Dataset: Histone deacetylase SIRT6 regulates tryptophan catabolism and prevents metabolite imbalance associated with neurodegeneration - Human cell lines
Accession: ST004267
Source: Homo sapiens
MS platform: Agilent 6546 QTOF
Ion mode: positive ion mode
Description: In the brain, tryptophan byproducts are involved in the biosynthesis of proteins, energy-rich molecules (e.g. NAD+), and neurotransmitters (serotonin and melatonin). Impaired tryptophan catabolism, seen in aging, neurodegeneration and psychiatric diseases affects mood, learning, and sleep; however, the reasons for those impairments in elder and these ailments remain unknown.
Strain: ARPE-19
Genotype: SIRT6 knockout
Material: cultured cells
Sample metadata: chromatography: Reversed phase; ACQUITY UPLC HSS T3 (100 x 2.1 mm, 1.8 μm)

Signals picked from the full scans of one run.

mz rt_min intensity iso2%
239.966 1.30 2.4e5 16
147.113 1.33 7.8e5 -
175.119 1.33 3.5e5 -
156.077 1.33 2.9e5 -
146.165 1.35 7.2e6 -
203.223 1.35 1.4e6 -
177.996 1.35 2.9e5 16
64.016 1.37 1.0e7 -
90.977 1.37 2.4e6 1
158.964 1.37 1.0e6 1
204.957 1.37 3.6e5 -
272.944 1.37 3.0e5 -
340.931 1.37 1.8e5 -
406.949 1.39 1.6e5 -
164.920 1.41 1.8e5 -
226.951 1.43 1.1e6 -
294.939 1.43 1.9e5 -
362.926 1.43 1.6e5 -
280.092 1.45 1.2e6 -
206.055 1.45 8.3e5 -
348.079 1.45 4.2e5 -
283.070 1.45 2.4e5 -
274.042 1.45 2.3e5 -
203.053 1.45 2.0e5 -
228.037 1.45 1.7e5 -
80.948 1.47 3.9e5 -
104.107 1.64 2.7e6 -
221.042 1.64 1.8e5 10
205.068 1.66 1.1e6 1
146.118 1.66 1.1e6 -
265.112 1.66 7.8e5 5
203.052 1.66 6.3e5 2
138.052 1.66 3.9e5 -
137.071 1.66 2.2e5 -
143.031 1.66 1.6e5 -
256.820 1.66 1.6e5 -
116.071 1.68 2.4e6 1
162.112 1.68 1.9e6 1
80.948 1.68 5.2e5 -
138.906 1.68 3.1e5 -
